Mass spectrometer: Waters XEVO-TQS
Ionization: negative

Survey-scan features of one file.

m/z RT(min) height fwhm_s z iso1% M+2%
397.036 8.53 1.8e7 49 - - -
396.972 8.53 1.7e7 49 - - -
448.368 8.53 1.5e7 14 - - -
397.100 8.53 1.5e7 45 - - -
333.991 8.53 1.1e7 22 - - -
460.017 8.56 2.4e7 12 - - -
459.889 8.56 2.3e7 16 - - -
460.081 8.56 2.2e7 12 - - -
313.061 8.56 1.9e7 80 - - -
333.735 8.56 1.3e7 24 - - -
333.415 8.56 1.1e7 27 - - -
310.309 8.60 2.5e7 67 - - -
312.805 8.60 2.4e7 82 - - -
312.997 8.60 2.4e7 71 - - -
312.933 8.60 2.3e7 75 - - -
310.245 8.60 2.2e7 71 - - -
132.759 8.60 2.1e7 171 - - -
810.957 8.60 1.8e7 12 - - -
223.774 8.60 1.8e7 69 - - -
255.904 8.60 1.7e7 18 - - -
333.671 8.60 1.6e7 39 - - -
223.390 8.60 1.6e7 73 - - -
132.375 8.60 1.4e7 196 - - -
260.513 8.60 1.4e7 37 - - -
223.326 8.60 1.4e7 39 - - -
253.600 8.60 1.4e7 12 - - -
333.799 8.60 1.4e7 24 - - -
260.577 8.60 1.3e7 88 - - -
255.968 8.60 1.3e7 16 - - -
135.063 8.60 1.2e7 24 - - -
333.287 8.60 1.2e7 31 - - -
234.719 8.60 1.2e7 16 - - -
810.701 8.63 2.4e7 12 - - -
790.475 8.63 2.4e7 8 - - -
810.317 8.63 2.4e7 10 - - -
810.893 8.63 2.4e7 10 - - -
810.765 8.63 2.3e7 10 - - -
828.750 8.63 1.9e7 8 - - -
810.189 8.63 1.9e7 10 - - -
223.902 8.63 1.5e7 43 - - -
828.622 8.63 1.5e7 8 - - -
333.607 8.63 1.4e7 27 - - -
223.838 8.63 1.4e7 90 - - -
828.302 8.63 1.3e7 8 - - -
804.364 8.63 1.1e7 10 - - -
221.726 8.63 1.1e7 18 - - -
262.433 8.63 1.0e7 24 - - -
312.101 8.67 1.9e7 55 - - -
325.542 8.67 1.8e7 45 - - -
311.909 8.67 1.6e7 31 - - -
325.862 8.67 1.5e7 35 - - -
260.705 8.67 1.5e7 71 - - -
253.728 8.67 1.3e7 12 - - -
218.782 8.67 1.3e7 67 - - -
490.483 8.67 1.0e7 18 - - -
135.511 8.70 2.2e7 45 - - -
312.165 8.70 2.1e7 71 - - -
297.188 8.70 2.1e7 49 - - -
135.447 8.70 1.9e7 49 - - -
325.926 8.70 1.9e7 43 - - -
61.841 8.70 1.3e7 29 - - -
312.293 8.73 2.4e7 75 - - -
310.181 8.73 2.0e7 69 - - -
296.548 8.73 1.7e7 43 - - -
169.754 8.73 1.6e7 63 - - -
449.776 8.73 1.6e7 49 - - -
449.904 8.73 1.3e7 49 - - -
450.096 8.73 1.3e7 49 - - -
339.879 8.73 1.1e7 16 - - -
313.189 8.73 9.8e6 18 - - -
312.357 8.77 2.3e7 82 - - -
296.996 8.77 2.2e7 49 - - -
396.588 8.77 2.2e7 49 - - -
396.908 8.77 2.0e7 51 - - -
396.716 8.77 2.0e7 49 - - -
296.804 8.77 1.9e7 53 - - -
325.990 8.77 1.9e7 43 - - -
296.612 8.77 1.8e7 45 - - -
396.524 8.77 1.8e7 43 - - -
136.215 8.77 1.8e7 41 - - -
297.252 8.77 1.7e7 49 - - -
450.288 8.77 1.5e7 51 - - -
162.969 8.77 1.3e7 63 - - -
339.367 8.80 2.4e7 45 - - -
296.868 8.80 2.1e7 51 - - -
325.478 8.80 2.0e7 43 - - -
325.606 8.80 1.5e7 41 - - -
339.495 8.80 1.3e7 33 - - -
311.717 8.80 1.3e7 27 - - -
449.968 8.80 1.3e7 47 - - -
262.945 8.80 1.2e7 12 - - -
297.060 8.84 1.9e7 43 - - -
339.431 8.84 1.9e7 43 - - -
449.520 8.84 1.8e7 51 - - -
396.460 8.84 1.6e7 47 - - -
325.798 8.84 1.5e7 35 - - -
325.734 8.84 1.5e7 39 - - -
449.840 8.84 1.5e7 47 - - -
169.818 8.84 1.5e7 84 - - -
325.670 8.84 1.4e7 41 - - -
218.717 8.84 1.3e7 22 - - -
311.973 8.84 1.2e7 37 - - -
169.498 8.84 1.2e7 35 - - -
339.559 8.84 1.1e7 16 - - -
296.932 8.87 2.1e7 51 - - -
297.124 8.87 2.1e7 45 - - -
311.461 8.87 1.7e7 41 - - -
213.277 8.87 1.5e7 112 - - -
326.182 8.87 1.5e7 45 - - -
313.125 8.87 1.4e7 45 - - -
218.910 8.87 1.4e7 43 - - -
326.246 8.87 1.3e7 33 - - -
218.974 8.87 1.3e7 27 - - -
223.198 8.87 1.2e7 20 - - -
311.845 8.87 1.2e7 33 - - -
340.007 8.87 1.1e7 12 - - -
340.199 8.87 9.8e6 12 - - -
61.649 8.87 9.4e6 20 - - -
492.147 8.90 2.3e7 51 - - -
492.339 8.90 2.0e7 51 - - -
296.740 8.90 2.0e7 45 - - -
223.454 8.90 1.8e7 102 - - -
326.054 8.90 1.8e7 41 - - -
492.531 8.90 1.4e7 35 - - -
169.562 8.90 1.4e7 65 - - -
162.905 8.90 1.4e7 41 - - -
312.037 8.90 1.4e7 41 - - -
169.946 8.90 1.3e7 65 - - -
311.781 8.90 1.3e7 31 - - -
450.032 8.90 1.3e7 49 - - -
218.846 8.90 1.3e7 35 - - -
450.352 8.90 1.2e7 12 - - -
62.097 8.90 1.1e7 14 - - -
262.561 8.90 1.0e7 12 - - -
311.397 8.94 2.5e7 45 - - -
492.211 8.94 2.4e7 47 - - -
136.151 8.94 2.3e7 47 - - -
492.403 8.94 2.1e7 45 - - -
338.471 8.94 1.9e7 53 - - -
296.676 8.94 1.7e7 47 - - -
449.584 8.94 1.6e7 53 - - -
449.648 8.94 1.6e7 49 - - -
326.118 8.94 1.6e7 41 - - -
61.905 8.94 1.4e7 37 - - -
492.915 8.94 1.2e7 27 - - -
163.097 8.94 1.2e7 33 - - -
848.208 8.94 1.1e7 12 - - -
218.590 8.94 1.1e7 24 - - -
492.787 8.94 1.1e7 41 - - -
449.456 8.97 2.1e7 57 - - -
135.383 8.97 1.7e7 41 - - -
324.390 8.97 1.6e7 31 - - -
162.777 8.97 1.5e7 137 - - -
62.033 8.97 1.5e7 24 - - -
848.272 8.97 1.5e7 10 - - -
162.841 8.97 1.3e7 143 - - -
848.144 8.97 1.3e7 10 - - -
297.316 8.97 1.2e7 41 - - -
848.080 8.97 1.2e7 16 - - -
61.969 8.97 1.1e7 35 - - -
824.846 9.01 2.3e7 20 - - -
824.782 9.01 2.2e7 16 - - -
825.294 9.01 1.7e7 8 - - -
848.016 9.01 1.4e7 8 - - -
162.649 9.01 1.4e7 61 - - -
311.525 9.01 1.4e7 43 - - -
170.138 9.01 1.1e7 33 - - -
800.204 9.04 2.5e7 14 - - -
800.332 9.04 2.3e7 14 - - -
799.820 9.04 2.2e7 10 - - -
825.102 9.04 2.2e7 12 - - -
823.694 9.04 2.2e7 16 - - -
825.038 9.04 2.1e7 10 - - -
824.526 9.04 2.1e7 18 - - -
824.718 9.04 2.0e7 22 - - -
824.974 9.04 2.0e7 22 - - -
799.756 9.04 1.9e7 12 - - -
825.166 9.04 1.8e7 10 - - -
800.780 9.04 1.8e7 8 - - -
824.654 9.04 1.7e7 16 - - -
800.524 9.04 1.7e7 8 - - -
825.230 9.04 1.7e7 10 - - -
824.590 9.04 1.7e7 16 - - -
800.908 9.04 1.6e7 8 - - -
169.434 9.04 1.6e7 61 - - -
789.771 9.04 1.6e7 12 - - -
799.692 9.04 1.5e7 8 - - -
801.036 9.04 1.4e7 8 - - -
825.358 9.04 1.4e7 14 - - -
449.712 9.04 1.4e7 53 - - -
162.521 9.04 1.3e7 37 - - -
827.598 9.07 2.5e7 10 - - -
135.575 9.07 2.5e7 51 - - -
825.550 9.07 1.8e7 8 - - -
789.963 9.07 1.6e7 18 - - -
169.882 9.07 1.6e7 90 - - -
170.010 9.07 1.5e7 63 - - -
766.345 9.07 1.5e7 14 - - -
766.217 9.07 1.4e7 20 - - -
791.883 9.07 1.3e7 8 - - -
766.089 9.07 1.2e7 16 - - -
765.833 9.07 1.2e7 12 - - -
790.475 9.07 1.1e7 18 - - -
493.171 9.07 1.1e7 33 - - -
646.976 9.07 9.7e6 14 - - -
818.958 9.11 2.5e7 16 - - -
849.552 9.11 2.1e7 18 - - -
828.558 9.11 2.0e7 12 - - -
828.942 9.11 1.9e7 12 - - -
790.155 9.11 1.9e7 18 - - -
828.878 9.11 1.8e7 14 - - -
828.814 9.11 1.8e7 12 - - -
829.134 9.11 1.7e7 8 - - -
828.622 9.11 1.6e7 12 - - -
790.091 9.11 1.6e7 20 - - -
829.198 9.11 1.5e7 12 - - -
828.750 9.11 1.5e7 12 - - -
829.262 9.11 1.5e7 10 - - -
789.835 9.11 1.5e7 18 - - -
162.713 9.11 1.4e7 45 - - -
163.033 9.11 1.3e7 37 - - -
818.702 9.11 1.3e7 12 - - -
766.153 9.11 1.3e7 12 - - -
162.457 9.11 1.3e7 51 - - -
792.139 9.11 1.3e7 8 - - -
819.662 9.11 1.2e7 10 - - -
790.667 9.11 1.2e7 16 - - -
61.777 9.11 1.1e7 29 - - -
790.795 9.11 1.1e7 14 - - -
791.051 9.11 1.0e7 8 - - -
820.174 9.11 1.0e7 10 - - -
162.393 9.11 9.2e6 18 - - -
742.151 9.14 2.1e7 16 - - -
819.150 9.14 2.1e7 18 - - -
819.278 9.14 2.1e7 24 - - -
801.548 9.14 2.1e7 16 - - -
819.342 9.14 2.0e7 22 - - -
742.279 9.14 2.0e7 10 - - -
819.214 9.14 2.0e7 24 - - -
818.894 9.14 1.9e7 27 - - -
742.215 9.14 1.9e7 12 - - -
818.830 9.14 1.9e7 27 - - -
742.023 9.14 1.8e7 14 - - -
741.959 9.14 1.8e7 14 - - -
818.766 9.14 1.7e7 14 - - -
819.406 9.14 1.7e7 20 - - -
741.831 9.14 1.7e7 14 - - -
741.895 9.14 1.6e7 10 - - -
492.467 9.14 1.6e7 57 - - -
741.767 9.14 1.6e7 8 - - -
790.283 9.14 1.5e7 16 - - -
819.790 9.14 1.5e7 8 - - -
742.407 9.14 1.5e7 12 - - -
828.686 9.14 1.5e7 12 - - -
819.982 9.14 1.5e7 12 - - -
819.918 9.14 1.4e7 12 - - -
790.347 9.14 1.4e7 16 - - -
819.854 9.14 1.4e7 14 - - -
819.470 9.14 1.3e7 12 - - -
162.585 9.14 1.3e7 63 - - -
492.595 9.14 1.3e7 41 - - -
742.535 9.14 1.3e7 8 - - -
792.203 9.14 1.2e7 10 - - -
742.727 9.14 1.2e7 8 - - -
820.302 9.14 1.2e7 8 - - -
791.819 9.14 1.1e7 8 - - -
792.011 9.14 1.1e7 8 - - -
493.107 9.14 1.1e7 35 - - -
804.556 9.18 2.4e7 12 - - -
804.684 9.18 2.4e7 12 - - -
491.827 9.18 2.4e7 49 - - -
804.940 9.18 2.4e7 10 - - -
805.132 9.18 2.3e7 8 - - -
804.620 9.18 2.3e7 10 - - -
805.004 9.18 2.3e7 14 - - -
491.955 9.18 2.2e7 49 - - -
804.812 9.18 2.2e7 16 - - -
492.083 9.18 2.2e7 53 - - -
742.087 9.18 2.2e7 12 - - -
805.260 9.18 2.1e7 12 - - -
805.068 9.18 2.0e7 10 - - -
492.275 9.18 1.9e7 57 - - -
805.196 9.18 1.9e7 8 - - -
805.388 9.18 1.8e7 8 - - -
790.219 9.18 1.7e7 18 - - -
829.006 9.18 1.7e7 12 - - -
820.110 9.18 1.6e7 12 - - -
742.343 9.18 1.6e7 12 - - -
789.899 9.18 1.5e7 14 - - -
450.160 9.18 1.5e7 37 - - -
742.471 9.18 1.5e7 8 - - -
790.411 9.18 1.4e7 14 - - -
805.324 9.18 1.4e7 10 - - -
820.046 9.18 1.3e7 8 - - -
492.723 9.18 1.3e7 45 - - -
820.238 9.18 1.3e7 14 - - -
493.043 9.18 1.2e7 43 - - -
492.851 9.18 1.2e7 22 - - -
492.979 9.18 1.2e7 35 - - -
490.483 9.18 1.0e7 24 - - -
762.313 9.21 2.2e7 8 - - -
830.414 9.21 2.2e7 10 - - -
761.673 9.21 1.9e7 6 - - -
829.774 9.21 1.8e7 8 - - -
762.377 9.24 2.3e7 8 - - -
761.737 9.24 1.9e7 8 - - -
762.825 9.24 1.8e7 8 - - -
223.774 9.24 1.7e7 16 - - -
762.697 9.24 1.6e7 8 - - -
223.902 9.24 1.6e7 14 - - -
223.966 9.24 1.2e7 16 - - -
223.198 9.24 1.2e7 10 - - -
178.650 9.24 1.1e7 8 - - -
221.726 9.24 1.1e7 16 - - -
221.854 9.24 1.0e7 12 - - -
223.134 9.24 9.5e6 10 - - -
221.470 9.24 9.2e6 12 - - -
212.253 9.24 8.2e6 10 - - -
223.710 9.28 1.9e7 16 - - -
223.582 9.28 1.9e7 92 - - -
223.646 9.28 1.8e7 98 - - -
223.838 9.28 1.6e7 18 - - -
223.518 9.28 1.6e7 71 - - -
223.390 9.28 1.4e7 14 - - -
223.262 9.28 1.3e7 49 - - -
178.778 9.28 1.3e7 6 - - -
223.326 9.28 1.3e7 16 - - -
221.598 9.28 1.1e7 10 - - -
225.566 9.28 1.1e7 10 - - -
178.906 9.28 1.1e7 8 - - -
225.822 9.28 1.0e7 8 - - -
155.800 9.28 9.8e6 14 - - -
225.758 9.28 9.6e6 8 - - -
178.970 9.28 9.6e6 8 - - -
178.522 9.28 9.4e6 8 - - -
221.278 9.28 9.1e6 8 - - -
221.406 9.28 8.9e6 12 - - -
225.438 9.28 8.8e6 10 - - -
221.918 9.28 8.7e6 10 - - -
244.768 9.28 8.1e6 8 - - -
244.576 9.28 7.1e6 8 - - -
225.886 9.28 6.9e6 10 - - -
244.512 9.28 6.9e6 12 - - -
157.785 9.28 6.7e6 14 - - -
312.997 9.31 2.1e7 10 - - -
260.577 9.31 1.4e7 12 - - -
260.833 9.31 1.3e7 10 - - -
260.641 9.31 1.3e7 10 - - -
221.662 9.31 1.2e7 10 - - -
260.897 9.31 1.2e7 10 - - -
260.449 9.31 1.1e7 12 - - -
260.513 9.31 1.1e7 12 - - -
260.385 9.31 1.1e7 8 - - -
263.009 9.31 1.1e7 10 - - -
260.961 9.31 1.0e7 10 - - -
221.534 9.31 1.0e7 10 - - -
262.945 9.31 8.9e6 10 - - -
310.117 9.31 8.7e6 10 - - -
261.025 9.31 8.5e6 10 - - -
262.369 9.31 8.5e6 10 - - -
262.497 9.31 8.4e6 10 - - -
155.352 9.31 8.1e6 8 - - -
155.416 9.31 7.6e6 10 - - -
225.950 9.31 7.2e6 6 - - -
314.597 9.31 7.1e6 8 - - -
157.913 9.31 6.2e6 10 - - -
244.896 9.31 6.0e6 12 - - -
189.787 9.31 5.6e6 10 - - -
157.273 9.31 4.9e6 10 - - -
313.253 9.31 4.8e6 8 - - -
312.869 9.35 2.3e7 20 - - -
313.061 9.35 1.9e7 16 - - -
310.181 9.35 1.7e7 10 - - -
260.769 9.35 1.3e7 12 - - -
262.625 9.35 1.2e7 12 - - -
260.705 9.35 1.2e7 12 - - -
262.881 9.35 1.1e7 10 - - -
262.561 9.35 1.0e7 10 - - -
134.295 9.35 1.0e7 22 - - -
313.125 9.35 1.0e7 8 - - -
262.817 9.35 9.6e6 12 - - -
260.321 9.35 8.5e6 8 - - -
313.189 9.35 7.7e6 10 - - -
314.661 9.35 7.4e6 8 - - -
314.853 9.35 7.1e6 6 - - -
155.480 9.35 6.5e6 12 - - -
314.917 9.35 6.3e6 8 - - -
261.089 9.35 6.3e6 8 - - -
136.727 9.35 6.3e6 20 - - -
410.669 9.35 6.0e6 6 - - -
158.041 9.35 4.6e6 10 - - -
136.215 9.35 4.3e6 16 - - -
132.823 9.38 1.6e7 24 - - -
132.631 9.38 1.4e7 27 - - -
134.999 9.38 1.4e7 27 - - -
133.015 9.38 1.2e7 27 - - -
132.375 9.38 1.0e7 20 - - -
132.311 9.38 9.2e6 20 - - -
135.063 9.38 9.0e6 27 - - -
133.079 9.38 8.2e6 24 - - -
